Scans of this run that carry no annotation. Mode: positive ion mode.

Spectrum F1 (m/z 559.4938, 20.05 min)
strong (>30%): 99.0697 103.0100 113.0946 158.9578 161.0963 164.9320 175.0329 216.9147 223.0592 226.9574 251.0318 284.9077 322.3238 501.3552 515.3171 557.3975 557.4853 557.5917

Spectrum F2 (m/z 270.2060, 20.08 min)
strong (>30%): 168.1019 225.1591
medium (5-30%): 126.0917 140.1086 167.1160 169.0863 169.1049 207.1467 226.1571
weak (<5%): 105.0700 141.1113 151.0937 179.1242 187.0519 225.1191 226.1194 230.1393 254.2457

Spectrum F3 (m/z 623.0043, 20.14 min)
strong (>30%): 158.9623 216.9239 226.9507 477.9865 540.0071 558.0224
medium (5-30%): 148.9375 289.9398 290.9164 331.9539 352.8972 393.9734 413.9774 415.9853 455.9889 475.9973 478.9975 621.4159

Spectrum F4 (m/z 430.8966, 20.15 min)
strong (>30%): 158.9632 226.9497
medium (5-30%): 117.0261 119.0505 184.1095 185.1177 195.1019 203.1447 236.1619 245.0822 295.1122 299.1694 331.1197 375.2016 411.2776 428.1750 428.3094 429.2953

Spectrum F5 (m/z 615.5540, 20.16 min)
strong (>30%): 216.9206 226.9476
medium (5-30%): 131.0040 158.9641 163.0711 185.1367 218.9223 237.1106 286.9113 311.1511 342.8633 352.8988 356.3380 397.0079 410.8527 479.2737 482.2441 613.3605

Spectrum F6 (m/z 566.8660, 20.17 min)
strong (>30%): 158.9640 226.9512 282.2805 310.3106
medium (5-30%): 281.2975 283.2859 299.3051 300.3029 309.3254 311.3165 327.3359
weak (<5%): 221.1171 226.8810 251.0236 279.1195 362.9143 457.2855 564.3952

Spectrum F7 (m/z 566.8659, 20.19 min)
strong (>30%): 158.9622 226.9504 282.2783 310.3086
medium (5-30%): 281.2952 283.2789 299.3040 309.3227 311.3116 327.3338
weak (<5%): 131.0128 143.0656 251.0245 300.3081 361.1263 362.9265 451.2570 457.2964

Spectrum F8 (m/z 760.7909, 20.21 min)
strong (>30%): 216.9228 226.9495
medium (5-30%): 147.0036 158.9609 218.9211 251.0310 294.9424 352.8996 354.8903 362.9277 420.8857 422.8805
weak (<5%): 150.9377 227.9505 284.9058 410.8521 430.9097 757.0175

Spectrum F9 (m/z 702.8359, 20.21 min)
strong (>30%): 226.9503
medium (5-30%): 158.9623 294.9371 362.9207
weak (<5%): 227.9557 251.0379

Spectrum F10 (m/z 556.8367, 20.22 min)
strong (>30%): 158.9657 216.9206 226.9487
medium (5-30%): 165.0521 181.0793 218.9176 223.0591 232.9838 237.1165 239.1195 282.9840 337.0568 352.8943 442.3286 553.3364 553.8510 554.3701 554.8732

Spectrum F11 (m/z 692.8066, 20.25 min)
strong (>30%): 216.9239 218.9193 226.9502
medium (5-30%): 158.9644 352.8940 362.9373 420.8888
weak (<5%): 164.9923 219.0036 226.8975 227.9509 282.9737 354.8977 422.8823 430.9331 546.8375 689.4576 690.5713

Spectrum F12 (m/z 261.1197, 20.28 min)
strong (>30%): 121.0645 146.0980 161.0952 171.1015 186.0809 188.1000 198.1332 204.1245 217.1298 227.1461 259.1676

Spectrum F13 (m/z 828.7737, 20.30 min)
strong (>30%): 216.9235 226.9510 352.8972
medium (5-30%): 158.9635 218.9188 294.9406 342.8707 354.8954 362.9240 410.8525 412.8643 420.8900 422.8782 430.9133 488.8624 556.8625
weak (<5%): 219.0881 624.8410

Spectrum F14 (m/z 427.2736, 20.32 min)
strong (>30%): 298.1634 299.1639 382.2298
medium (5-30%): 107.0859 167.1062 181.0842 185.1149 213.1138 226.9480 238.1398 297.1736 309.1779 309.3276 327.1877 364.2178 382.2660 383.2367 409.2776

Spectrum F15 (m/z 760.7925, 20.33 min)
strong (>30%): 216.9218 226.9502
medium (5-30%): 158.9646 200.9593 218.9216 227.9562 251.0318 294.9393 352.8971 354.8949 362.9283 420.8844 422.8711 429.2346 430.9144 498.8943 691.5075
weak (<5%): 480.8402

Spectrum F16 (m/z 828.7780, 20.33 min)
strong (>30%): 216.9229 226.9517 352.8973 420.8825
medium (5-30%): 124.0893 149.1143 158.9630 176.0642 179.1024 218.9203 227.9697 362.9216 377.2471 422.8810 430.9134 488.8656 490.8720 496.1512

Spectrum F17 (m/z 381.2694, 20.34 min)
strong (>30%): 234.1130 291.1684 336.2281
medium (5-30%): 112.0764 126.0912 157.1375 178.0865 178.1227 180.1019 206.1169 225.1570 235.1131 235.1460 236.1289 279.1709 292.1732 337.2333
weak (<5%): 293.1842

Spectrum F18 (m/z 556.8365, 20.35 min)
strong (>30%): 158.9614 216.9226 218.9179 226.9522
medium (5-30%): 123.0423 124.0885 219.0664 223.0592 227.9501 287.0954 296.3465 300.9716 362.9161 396.1648 433.2899 439.1430 511.2180 554.4003

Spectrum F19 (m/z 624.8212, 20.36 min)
strong (>30%): 622.0295
medium (5-30%): 216.9209 226.9510 540.0044 623.0326
weak (<5%): 393.9689 475.9894 477.9929 558.0190

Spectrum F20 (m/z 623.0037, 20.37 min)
strong (>30%): 540.0056 558.0189
medium (5-30%): 158.9618 216.9204 218.9214 226.9478 251.0475 331.9601 353.9447 373.9611 393.9670 415.9704 455.9854 476.0008 477.9899 478.9934 541.0081 559.0230

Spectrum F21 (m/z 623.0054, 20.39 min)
strong (>30%): 477.9880 540.0084 558.0175
medium (5-30%): 216.9258 226.9536 245.9373 291.9371 311.9500 331.9564 351.9582 393.9686 394.9727 413.9798 414.9543 415.9725 455.9838 475.9919 541.0033

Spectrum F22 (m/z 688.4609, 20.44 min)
strong (>30%): 547.4716 549.4834
medium (5-30%): 95.0859 109.1015 164.0115 237.2176 311.2497 548.4808 550.4762
weak (<5%): 149.1315 163.1487 165.1585 211.2068 219.2117 281.2631 282.2861 392.9388 686.4730

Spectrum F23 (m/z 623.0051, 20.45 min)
strong (>30%): 540.0065 558.0151
medium (5-30%): 287.9491 291.9348 311.9483 331.9561 351.9579 353.9584 393.9719 413.9759 415.9749 455.9883 475.9946 477.9926 541.0088
weak (<5%): 349.9648 478.9866 559.0249

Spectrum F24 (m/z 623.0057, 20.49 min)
strong (>30%): 477.9890 540.0049 558.0156
medium (5-30%): 289.9415 331.9510 351.9601 353.9542 373.9650 393.9704 395.9677 411.9815 413.9783 415.9712 455.9843 475.9944 478.9917 541.0103
weak (<5%): 329.9552

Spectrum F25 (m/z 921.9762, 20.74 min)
strong (>30%): 396.7763 451.9605 559.4283 622.0234 624.0085 637.4755 681.9539 688.4768 690.5070 715.7706 723.1533 736.9515 783.6073 801.2495 808.1282 810.5339 815.0842 835.0054

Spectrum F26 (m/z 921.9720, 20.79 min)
strong (>30%): 167.0751 297.0263 301.1454 460.9120 587.7048 622.0209 622.0550 657.8606 688.5020 694.7593 700.6458 722.8977 755.2996 757.8701 789.9880 797.6422 806.2590 817.0485

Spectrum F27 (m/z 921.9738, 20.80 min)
strong (>30%): 252.0993 264.9701 521.3506 546.0875 565.9672 581.8712 622.0259 635.6743 647.8691 665.2595 670.6339 670.7830 717.5615 741.5887 747.7759 779.2120 801.1305 833.6026

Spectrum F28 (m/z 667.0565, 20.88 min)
strong (>30%): 622.0290
medium (5-30%): 540.0081 623.0267
weak (<5%): 175.0301 541.0132 568.8433 582.0205 594.7502 612.7863 624.0412

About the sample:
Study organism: Colostethus panamansis
MS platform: maXis
Extract: ethyl acetate
Medium: R2A broth
Setting: ventral skin
Project: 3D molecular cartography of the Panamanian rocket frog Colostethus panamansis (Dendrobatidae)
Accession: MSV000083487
